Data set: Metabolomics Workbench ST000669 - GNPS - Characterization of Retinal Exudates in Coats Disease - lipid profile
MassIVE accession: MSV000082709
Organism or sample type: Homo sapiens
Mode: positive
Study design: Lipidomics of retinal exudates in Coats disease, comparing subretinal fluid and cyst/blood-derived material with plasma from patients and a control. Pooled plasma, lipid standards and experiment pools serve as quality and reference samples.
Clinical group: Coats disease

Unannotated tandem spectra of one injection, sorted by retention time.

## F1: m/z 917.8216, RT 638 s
strong (> 20 %): 917.8173
medium (5–20 %): 612.8850,613.8904
weak (≤ 5 %): 59.0627,568.5198,587.5483,590.5304,603.5327,604.5171,604.5365,611.8705,613.5317,614.8953,617.5463,618.5076,618.5510,629.5435,630.5360,630.5558,643.5634,830.7108,881.7506,882.7789,899.8886,900.7953

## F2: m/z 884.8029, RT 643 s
strong (> 20 %): 563.5366,611.5358,884.7940
medium (5–20 %): 537.5195,585.5203,601.5166,625.5153,627.5295,867.7751
weak (≤ 5 %): 287.2361,535.5065,587.5377,599.5007,613.5545

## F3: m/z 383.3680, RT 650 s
strong (> 20 %): 222.9019,227.1804,257.2205,383.3641
medium (5–20 %): 133.0996,203.1786,222.7965,339.0106

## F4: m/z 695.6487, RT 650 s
strong (> 20 %): 369.3501,370.3543,371.3599,372.3621,580.5323,695.6439
medium (5–20 %): 246.2321,308.2621,397.3882,398.3812,580.5577,678.6378
weak (≤ 5 %): 123.1183,135.1172,137.1289,147.1192,149.1322,162.1307,177.1619,205.1933,215.1802,216.1809,233.2386,275.2704,287.2764,307.2624,397.3708,678.5809

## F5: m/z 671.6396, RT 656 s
strong (> 20 %): 369.3514,370.3536,371.3580,372.3596
medium (5–20 %): 177.1613
weak (≤ 5 %): 215.1789

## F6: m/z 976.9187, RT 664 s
strong (> 20 %): 976.9180
medium (5–20 %): 88.1128,627.5290,631.6266,655.5661,959.7955
weak (≤ 5 %): 163.1513,269.2289,287.2393,293.2603,369.3462,623.5068,627.5580,627.5869,629.5247,631.5695,649.5328,651.5108,653.5524,676.5323,679.5688,693.6012,875.6985,941.9644,959.7444

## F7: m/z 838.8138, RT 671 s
strong (> 20 %): 565.5518,838.8160
medium (5–20 %): 184.0714,537.5220,551.4988,778.6033,821.7956

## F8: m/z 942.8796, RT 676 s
strong (> 20 %): 645.6118,669.6111,925.8466,942.8772
medium (5–20 %): 601.5157,619.5975,643.5962,671.6299
weak (≤ 5 %): 565.5491,573.4863,575.4952,591.5655,592.5726,599.5035,603.5305,641.5734,655.5568

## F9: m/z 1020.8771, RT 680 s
strong (> 20 %): 671.5781,671.6284,674.6480,675.6505,699.6046,721.6430,1003.8917
medium (5–20 %): 643.6007,651.5295,653.5477,669.6087,673.6340,695.6262,697.5915,697.6463,698.6471,723.6630
weak (≤ 5 %): 670.6127,695.5776

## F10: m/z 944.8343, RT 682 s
strong (> 20 %): 623.5709,645.6148,647.5751,671.6264,927.8553
medium (5–20 %): 603.5353,621.5562,647.6283,670.6183,673.5966,673.6460
weak (≤ 5 %): 577.5201

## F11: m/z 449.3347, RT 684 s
strong (> 20 %): 59.0627,449.3359
medium (5–20 %): 59.0733

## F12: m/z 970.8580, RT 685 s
strong (> 20 %): 649.5891,671.5742,970.8622
medium (5–20 %): 647.5756,648.6335,649.6375,671.6263,673.5897,673.6422,697.6375,953.8770
weak (≤ 5 %): 429.3740,603.5332,647.6204,696.6368

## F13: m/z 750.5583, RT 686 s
strong (> 20 %): 369.3493,370.3542,371.3588,750.5491
medium (5–20 %): 88.1126,733.6775
weak (≤ 5 %): 123.1199,189.1593,203.1751,217.1985

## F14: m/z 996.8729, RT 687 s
strong (> 20 %): 996.8836
medium (5–20 %): 647.5712,671.5731,673.5909,675.6047,697.5906,699.6057,979.8933
weak (≤ 5 %): 646.5935,646.6183,647.6133,649.5935,649.6337,671.6299,672.5706,673.6448,674.6173,674.6492,675.6428,675.6737,696.6313,697.6353,697.6655,698.6448,699.6591,722.6537,723.6598,993.7303

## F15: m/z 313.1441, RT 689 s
strong (> 20 %): 91.0543,149.0228,313.1422
medium (5–20 %): 65.0464,121.0307,184.0982,205.0818,226.9902,269.0406,271.9408,296.1934
weak (≤ 5 %): 105.0308,252.9967

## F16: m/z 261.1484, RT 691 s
strong (> 20 %): 98.9750,99.9800,139.9964,140.9996,159.0039,160.0004
medium (5–20 %): 141.0369,157.0280,158.9911,160.0290,201.0295,201.0733,261.1499

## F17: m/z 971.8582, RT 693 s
strong (> 20 %): 647.6318,648.6327,671.6307,672.6315,673.6457,674.6497,697.6506,698.6484,954.8807
medium (5–20 %): 601.5170,602.5215,604.5386,646.6158,649.5934,650.5915
weak (≤ 5 %): 622.6205

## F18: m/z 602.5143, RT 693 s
strong (> 20 %): 88.1133,602.5181

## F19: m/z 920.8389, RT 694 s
strong (> 20 %): 623.5719,647.5734,920.8378
medium (5–20 %): 621.5558,647.6229,649.5922
weak (≤ 5 %): 646.6267,903.8590

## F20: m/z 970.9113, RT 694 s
strong (> 20 %): 647.6307,671.6283,673.6449,697.6465,953.8843,970.9038
medium (5–20 %): 601.5139,621.6159,649.5896
weak (≤ 5 %): 603.5359,627.5300,699.6592

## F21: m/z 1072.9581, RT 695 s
strong (> 20 %): 723.6624,1072.9438
medium (5–20 %): 703.5645,1055.9213
weak (≤ 5 %): 603.5467,689.6428,691.6559,695.6080,705.5706,721.6443,725.6765,727.6928,749.6537,751.6985

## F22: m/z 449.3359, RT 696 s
strong (> 20 %): 59.0627,449.3354
medium (5–20 %): 102.1276

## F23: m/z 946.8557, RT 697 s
strong (> 20 %): 623.5727,647.5760,647.6266,649.5868,673.6434
medium (5–20 %): 577.5156,646.6194,672.6370,929.8763
weak (≤ 5 %): 369.3508

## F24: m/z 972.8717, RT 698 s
strong (> 20 %): 649.5869,673.5872,972.8747
medium (5–20 %): 623.5714,673.6409,699.6531,955.8898
weak (≤ 5 %): 603.5276,622.6192,647.5720,648.6381,651.5955,672.6011,674.6500,675.6081,675.6552,698.6489,699.6074

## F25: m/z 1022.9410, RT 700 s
strong (> 20 %): 673.6445,1005.9094,1022.9347
medium (5–20 %): 653.5466,723.6634,725.6782
weak (≤ 5 %): 315.2686,675.6594,697.6451,699.6048,701.6735,749.6783

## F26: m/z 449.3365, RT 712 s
strong (> 20 %): 59.0621,449.3402
medium (5–20 %): 102.1266
weak (≤ 5 %): 388.9275

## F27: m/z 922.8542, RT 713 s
strong (> 20 %): 623.5708,649.5880,922.8497
medium (5–20 %): 648.6352
weak (≤ 5 %): 367.3336,651.6017

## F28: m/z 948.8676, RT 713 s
strong (> 20 %): 649.5891,651.6055,948.8702
medium (5–20 %): 623.5718,648.6313,674.6506,675.6450
weak (≤ 5 %): 675.6018,931.8776

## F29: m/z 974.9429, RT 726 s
strong (> 20 %): 675.6591,701.6749,974.9307
medium (5–20 %): 603.5289,647.6235,649.5887,649.6425,673.6431,677.6709,957.9122

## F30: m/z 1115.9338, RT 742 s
strong (> 20 %): 963.8077,1115.9275
medium (5–20 %): 615.4722,685.5490
weak (≤ 5 %): 452.3616,686.5586,687.5649,1044.8440

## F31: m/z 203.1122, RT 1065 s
strong (> 20 %): 82.9987,101.0085,143.0185,143.0549,161.0653,203.1087
medium (5–20 %): 111.0030,119.0196,125.0711,155.0796,161.0280,167.0796,185.0929
weak (≤ 5 %): 101.9509,125.0252
